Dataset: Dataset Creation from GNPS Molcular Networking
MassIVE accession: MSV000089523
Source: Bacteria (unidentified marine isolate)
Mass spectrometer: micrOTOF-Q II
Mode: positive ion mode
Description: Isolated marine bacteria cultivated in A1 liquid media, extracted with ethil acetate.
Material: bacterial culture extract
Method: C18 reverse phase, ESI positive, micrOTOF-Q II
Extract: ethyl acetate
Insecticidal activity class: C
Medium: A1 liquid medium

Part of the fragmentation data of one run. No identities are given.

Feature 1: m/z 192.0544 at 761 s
mz = np.array([89.032, 103.054, 104.094, 107.994, 108.048, 113.037, 121.014, 127.112, 128.045, 129.038, 130.064, 130.110, 134.020, 134.865, 140.042, 174.057])
intensity = np.array([22, 100, 9, 26, 30, 19, 32, 36, 25, 18, 20, 25, 91, 5, 18, 26])

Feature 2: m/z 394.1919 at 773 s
mz = np.array([98.094, 105.067, 107.083, 109.096, 126.125, 133.098, 145.099, 380.293, 381.300])
intensity = np.array([100, 3, 3, 3, 13, 3, 6, 5, 3])

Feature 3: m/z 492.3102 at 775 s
mz = np.array([109.072, 119.080, 130.050, 136.070, 144.078, 272.061, 284.174, 289.135, 293.205, 311.142, 315.251, 316.204, 331.132, 333.136, 340.202, 357.162, 359.220, 376.231, 457.151, 474.301, 490.221, 492.306])
intensity = np.array([2, 2, 2, 1, 2, 1, 1, 1, 1, 1, 1, 2, 1, 1, 2, 1, 1, 1, 2, 5, 1, 100])

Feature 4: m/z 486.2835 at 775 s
mz = np.array([74.997, 105.066, 133.104, 154.059, 267.091, 272.111, 291.176, 296.136, 297.141, 302.192, 303.195, 304.043, 324.071, 327.105, 341.120, 345.172, 349.199, 353.251, 423.172, 484.191, 484.334, 486.285])
intensity = np.array([3, 5, 3, 2, 2, 3, 3, 14, 4, 4, 3, 2, 2, 2, 3, 2, 2, 3, 2, 5, 5, 100])

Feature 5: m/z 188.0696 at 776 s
mz = np.array([89.035, 102.037, 103.050, 104.048, 116.045, 117.050, 128.048, 129.048, 129.974, 143.059, 146.092, 188.067])
intensity = np.array([31, 100, 39, 52, 36, 41, 30, 32, 6, 53, 10, 35])

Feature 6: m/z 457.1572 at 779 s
mz = np.array([255.083, 271.103, 285.088, 286.134, 292.090, 293.079, 294.106, 312.101, 322.095, 339.110, 340.110, 341.102, 360.222, 384.209, 396.312, 397.316, 402.235, 403.240, 419.232, 420.241, 421.246, 438.142])
intensity = np.array([17, 14, 15, 14, 20, 14, 100, 15, 26, 16, 98, 23, 17, 21, 44, 15, 20, 35, 21, 39, 36, 39])

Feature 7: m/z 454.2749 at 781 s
mz = np.array([109.069, 133.103, 271.173, 290.106, 296.117, 305.189, 321.165, 340.123, 341.205, 359.219, 365.213, 367.216, 383.217, 384.226, 396.323, 401.230, 402.231, 419.240, 420.247, 421.244, 437.232, 452.270])
intensity = np.array([6, 7, 6, 7, 5, 9, 5, 10, 11, 37, 19, 5, 63, 20, 16, 37, 8, 100, 27, 12, 7, 11])

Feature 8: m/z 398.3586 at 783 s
mz = np.array([98.093, 99.096, 126.127, 396.326])
intensity = np.array([43, 5, 3, 100])

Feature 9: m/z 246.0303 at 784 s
mz = np.array([93.971, 101.035, 113.036, 114.040, 116.054, 128.048, 129.041, 130.029, 133.008, 140.048, 141.050, 142.046, 145.010, 146.017, 147.010, 157.017, 172.022, 173.018, 175.037, 184.024, 228.012, 229.015])
intensity = np.array([8, 8, 44, 5, 7, 37, 33, 10, 4, 100, 17, 4, 94, 12, 5, 14, 47, 12, 8, 8, 30, 6])

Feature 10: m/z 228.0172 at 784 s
mz = np.array([90.032, 92.976, 97.929, 99.040, 101.040, 103.044, 106.057, 107.055, 109.077, 110.057, 113.036, 114.049, 115.048, 117.067, 129.040, 130.020, 133.865, 144.093, 145.010, 146.066, 172.013, 173.989])
intensity = np.array([36, 37, 22, 78, 40, 31, 34, 40, 47, 39, 100, 39, 74, 33, 37, 47, 17, 40, 51, 36, 35, 16])

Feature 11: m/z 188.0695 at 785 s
mz = np.array([91.076, 92.054, 101.036, 102.042, 103.049, 104.044, 105.046, 115.053, 116.057, 117.056, 118.068, 119.048, 126.062, 127.072, 128.045, 129.050, 130.061, 131.069, 133.053, 145.051, 155.060, 188.069])
intensity = np.array([4, 4, 4, 100, 41, 12, 6, 6, 6, 78, 6, 6, 4, 4, 31, 42, 17, 4, 8, 4, 5, 16])

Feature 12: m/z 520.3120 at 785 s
mz = np.array([109.068, 132.086, 176.092, 270.080, 287.120, 288.080, 312.123, 320.176, 332.068, 363.177, 404.139, 418.156, 456.275, 457.743, 474.305, 483.327, 484.303, 486.277, 502.122, 518.357, 518.745, 520.315])
intensity = np.array([2, 4, 3, 5, 3, 15, 3, 3, 2, 3, 4, 2, 3, 3, 3, 3, 3, 5, 3, 3, 3, 100])

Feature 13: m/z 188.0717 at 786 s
mz = np.array([91.048, 101.034, 102.043, 103.044, 104.050, 105.058, 115.051, 117.057, 118.063, 128.045, 129.052, 130.061, 133.055, 134.061, 144.041, 160.074, 188.070])
intensity = np.array([4, 5, 100, 25, 3, 5, 15, 40, 7, 19, 32, 16, 8, 4, 4, 7, 15])

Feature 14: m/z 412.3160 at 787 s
mz = np.array([91.050, 98.093, 99.095, 103.046, 105.069, 109.072, 115.091, 130.056, 131.086, 133.110, 275.154, 292.085, 301.229, 339.250, 357.198, 382.309, 396.299, 397.299, 398.308, 410.118, 410.302, 412.318])
intensity = np.array([1, 17, 1, 1, 1, 1, 1, 1, 1, 1, 1, 1, 1, 1, 1, 2, 1, 2, 1, 1, 9, 100])

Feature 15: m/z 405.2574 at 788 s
mz = np.array([91.049, 103.049, 119.080, 192.953, 275.109, 294.041, 299.129, 307.304, 335.221, 351.245, 353.253, 354.253, 357.107, 362.155, 369.229, 370.281, 386.232, 387.253, 388.246, 395.314, 403.103, 403.300])
intensity = np.array([32, 22, 35, 26, 34, 23, 31, 30, 25, 26, 78, 58, 26, 26, 70, 31, 35, 37, 43, 26, 100, 24])

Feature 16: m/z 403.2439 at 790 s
mz = np.array([91.052, 95.082, 105.071, 107.084, 119.079, 269.176, 283.125, 284.127, 288.081, 312.227, 332.223, 339.219, 349.216, 351.232, 357.243, 367.216, 369.246, 371.215, 385.235, 386.106, 401.216, 403.249])
intensity = np.array([36, 34, 63, 30, 22, 25, 34, 29, 23, 31, 26, 26, 66, 30, 40, 100, 31, 37, 93, 28, 37, 50])

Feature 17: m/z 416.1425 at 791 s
mz = np.array([130.064, 131.059, 143.071, 269.189, 271.090, 272.091, 273.091, 279.113, 302.109, 372.138, 382.305, 414.335])
intensity = np.array([5, 3, 23, 4, 68, 16, 8, 4, 3, 12, 4, 100])

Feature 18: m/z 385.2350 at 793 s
mz = np.array([91.051, 101.059, 130.055, 146.059, 247.128, 256.140, 268.129, 282.222, 284.044, 286.120, 297.235, 308.122, 336.028, 338.086, 340.072, 349.201, 366.148, 367.123, 367.235, 368.241, 369.231, 383.070])
intensity = np.array([47, 37, 44, 32, 29, 29, 32, 29, 30, 31, 33, 32, 38, 31, 51, 100, 32, 28, 60, 41, 41, 30])

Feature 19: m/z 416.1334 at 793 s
mz = np.array([122.030, 130.062, 136.071, 143.068, 271.092, 272.095, 273.090, 281.147, 302.097, 306.147, 334.156, 355.083, 382.098, 382.318, 383.218, 396.166, 397.198, 397.313, 398.136, 398.350, 414.147, 414.333])
intensity = np.array([5, 20, 5, 15, 99, 6, 11, 5, 9, 5, 6, 5, 5, 4, 8, 6, 6, 6, 9, 5, 7, 100])

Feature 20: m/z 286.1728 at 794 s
mz = np.array([90.038, 91.053, 92.057, 95.073, 107.075, 108.065, 109.116, 115.046, 119.082, 121.063, 122.076, 123.079, 130.063, 131.073, 156.057, 158.059, 159.053, 176.091, 269.170, 270.212, 284.165, 286.173])
intensity = np.array([13, 7, 12, 9, 11, 8, 14, 10, 20, 11, 9, 9, 81, 8, 8, 11, 10, 8, 8, 9, 11, 100])

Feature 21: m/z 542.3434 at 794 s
mz = np.array([95.082, 146.080, 152.062, 271.126, 274.064, 292.130, 304.078, 343.123, 354.249, 364.143, 366.114, 367.250, 369.268, 394.237, 469.456, 487.317, 510.116, 523.297, 525.310, 540.206, 540.331, 542.339])
intensity = np.array([5, 5, 5, 5, 6, 6, 5, 5, 6, 5, 5, 5, 6, 5, 5, 6, 5, 6, 5, 12, 14, 100])

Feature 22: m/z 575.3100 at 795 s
mz = np.array([99.037, 108.077, 110.069, 123.080, 137.050, 266.088, 275.049, 277.076, 279.076, 282.106, 283.119, 303.092, 331.226, 363.114, 448.133, 515.198, 539.277, 540.275, 557.296, 573.166, 573.285, 575.304])
intensity = np.array([2, 2, 10, 4, 2, 3, 2, 3, 2, 2, 3, 3, 3, 3, 2, 2, 3, 2, 3, 2, 4, 100])

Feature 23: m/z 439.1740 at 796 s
mz = np.array([95.080, 101.056, 105.061, 128.056, 129.064, 156.041, 309.204, 323.198, 349.213, 367.222, 368.226, 385.234, 386.243, 387.254, 388.227, 396.317, 403.250, 404.225, 405.254, 421.179, 437.211, 439.180])
intensity = np.array([8, 8, 13, 20, 11, 8, 8, 8, 42, 51, 11, 82, 15, 30, 8, 12, 22, 9, 11, 9, 11, 100])

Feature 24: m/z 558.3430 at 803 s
mz = np.array([97.068, 105.077, 106.065, 121.070, 134.053, 260.043, 282.097, 321.114, 349.218, 364.146, 379.132, 413.306, 430.154, 494.266, 507.263, 523.324, 540.205, 542.177, 555.181, 556.209, 556.371, 558.341])
intensity = np.array([5, 3, 11, 3, 4, 3, 4, 3, 3, 3, 4, 4, 5, 3, 3, 3, 3, 3, 4, 6, 5, 100])

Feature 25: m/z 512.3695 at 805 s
mz = np.array([137.039, 140.076, 141.128, 350.107, 364.190, 367.072, 378.274, 398.193, 420.302, 442.762, 443.268, 460.255, 464.302, 478.297, 482.306, 494.154, 494.362, 495.319, 496.306, 510.194, 510.354, 512.366])
intensity = np.array([3, 3, 3, 3, 3, 3, 3, 3, 4, 4, 6, 6, 4, 10, 4, 3, 5, 4, 11, 4, 21, 100])

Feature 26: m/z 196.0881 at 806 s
mz = np.array([89.030, 92.052, 98.065, 99.991, 103.896, 104.059, 107.075, 114.942, 115.060, 116.046, 117.055, 124.834])
intensity = np.array([5, 26, 62, 5, 5, 34, 39, 8, 100, 43, 46, 8])

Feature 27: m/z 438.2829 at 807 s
mz = np.array([97.060, 107.075, 289.203, 321.218, 333.218, 339.231, 349.208, 350.247, 351.238, 367.225, 368.232, 369.236, 385.235, 386.235, 387.252, 396.326, 403.249, 404.257, 405.261, 421.255, 422.262, 423.272])
intensity = np.array([5, 4, 4, 5, 5, 12, 16, 4, 7, 43, 9, 8, 100, 32, 12, 4, 32, 6, 7, 23, 10, 4])

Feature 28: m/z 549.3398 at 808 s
mz = np.array([120.056, 128.075, 130.057, 136.046, 158.044, 305.109, 341.204, 342.110, 350.256, 353.239, 419.127, 424.136, 475.177, 505.112, 515.318, 530.255, 531.323, 532.341, 546.317, 547.224, 547.351, 549.341])
intensity = np.array([4, 2, 2, 2, 1, 2, 2, 2, 1, 2, 2, 2, 3, 2, 3, 2, 4, 3, 2, 3, 7, 100])

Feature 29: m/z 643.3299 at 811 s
mz = np.array([105.076, 119.081, 133.096, 137.043, 281.106, 298.136, 320.112, 325.208, 326.086, 335.226, 353.246, 365.188, 441.260, 451.245, 607.317, 610.568, 625.323, 626.336, 628.351, 640.345, 641.382, 643.331])
intensity = np.array([4, 2, 3, 7, 2, 2, 3, 3, 3, 4, 4, 2, 2, 2, 3, 3, 12, 5, 3, 2, 7, 100])

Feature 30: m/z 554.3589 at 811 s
mz = np.array([98.093, 130.057, 286.062, 305.090, 326.101, 338.244, 353.237, 394.297, 398.359, 406.224, 473.228, 474.032, 474.146, 485.283, 504.327, 516.301, 521.286, 535.355, 538.328, 539.274, 552.342, 554.361])
intensity = np.array([21, 2, 2, 2, 2, 2, 2, 3, 2, 2, 2, 2, 2, 2, 2, 2, 2, 2, 2, 2, 42, 100])
